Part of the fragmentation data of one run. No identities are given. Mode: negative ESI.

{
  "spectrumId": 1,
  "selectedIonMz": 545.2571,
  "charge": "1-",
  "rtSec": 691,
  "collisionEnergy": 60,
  "mz": [99.9243,116.9272,115.9192,61.9868,100.9244,222.2042,149.0587],
  "abundance": [100,28,23,8,5,4,4]
}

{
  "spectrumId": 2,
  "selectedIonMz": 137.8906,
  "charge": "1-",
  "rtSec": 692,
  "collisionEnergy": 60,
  "mz": [99.9244,100.9247,93.0332,101.9227,137.8910,62.0951],
  "abundance": [100,38,29,20,8,3]
}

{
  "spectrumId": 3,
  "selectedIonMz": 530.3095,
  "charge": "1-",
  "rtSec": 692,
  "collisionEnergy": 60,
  "mz": [61.9869,383.9188,99.9239,242.9975,331.7539,158.9033],
  "abundance": [100,4,4,4,3,3]
}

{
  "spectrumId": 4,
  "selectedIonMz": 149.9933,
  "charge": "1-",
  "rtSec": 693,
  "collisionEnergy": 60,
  "mz": [118.8983,61.9868,63.9909,115.9190,122.9865,56.9741,100.8967,66.8906],
  "abundance": [100,39,26,8,7,6,6,5]
}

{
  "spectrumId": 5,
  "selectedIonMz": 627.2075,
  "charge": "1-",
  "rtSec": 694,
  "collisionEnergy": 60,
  "mz": [99.9243,61.9868],
  "abundance": [100,14]
}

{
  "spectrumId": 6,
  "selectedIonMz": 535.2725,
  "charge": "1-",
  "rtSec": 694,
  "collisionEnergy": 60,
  "mz": [99.9243,116.9272,115.9193,261.8625,83.0495,88.9501,90.9112],
  "abundance": [100,44,41,9,9,8,8]
}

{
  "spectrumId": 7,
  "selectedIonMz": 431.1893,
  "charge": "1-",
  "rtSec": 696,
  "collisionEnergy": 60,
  "mz": [99.9243,116.9272,146.9547,241.0487,220.2644,319.8534,161.9669,119.9992],
  "abundance": [100,75,18,18,17,16,16,16]
}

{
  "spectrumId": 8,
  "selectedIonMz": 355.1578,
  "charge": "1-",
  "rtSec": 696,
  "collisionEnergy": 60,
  "mz": [116.9271,99.9243,115.9193,100.9243,117.9271,100.9320],
  "abundance": [100,93,17,9,8,7]
}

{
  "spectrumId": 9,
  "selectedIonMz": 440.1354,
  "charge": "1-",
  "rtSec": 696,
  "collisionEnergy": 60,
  "mz": [116.9272,99.9242,115.9192,100.9319,61.9869,203.8580,353.9688,115.9773,233.2632],
  "abundance": [100,69,21,5,5,4,3,3,3]
}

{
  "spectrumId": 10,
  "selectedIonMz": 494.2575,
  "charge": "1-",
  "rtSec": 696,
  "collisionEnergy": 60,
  "mz": [115.9192,99.9243,96.9586,175.8120,100.9322,280.1284,140.1237,70.9823],
  "abundance": [100,88,64,15,14,14,13,13]
}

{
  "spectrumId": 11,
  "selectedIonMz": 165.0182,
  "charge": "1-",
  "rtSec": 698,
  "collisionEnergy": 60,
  "mz": [66.0081,89.9243,147.9892,99.9244],
  "abundance": [100,85,73,64]
}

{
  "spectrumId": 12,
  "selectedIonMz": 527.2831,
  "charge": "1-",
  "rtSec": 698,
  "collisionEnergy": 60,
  "mz": [115.9194,99.9244,502.9153,345.0699,292.7587,449.2076,90.1281],
  "abundance": [100,24,16,15,15,14,13]
}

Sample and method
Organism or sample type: Rattus norvegicus
MS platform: Thermo Q Exactive Orbitrap
Sample: health: CCl4-induced liver fibrosis; time: 2 weeks; material: feces; dose: 0.315 g/kg body weight; treatment: Rhododendron molle extract
Study: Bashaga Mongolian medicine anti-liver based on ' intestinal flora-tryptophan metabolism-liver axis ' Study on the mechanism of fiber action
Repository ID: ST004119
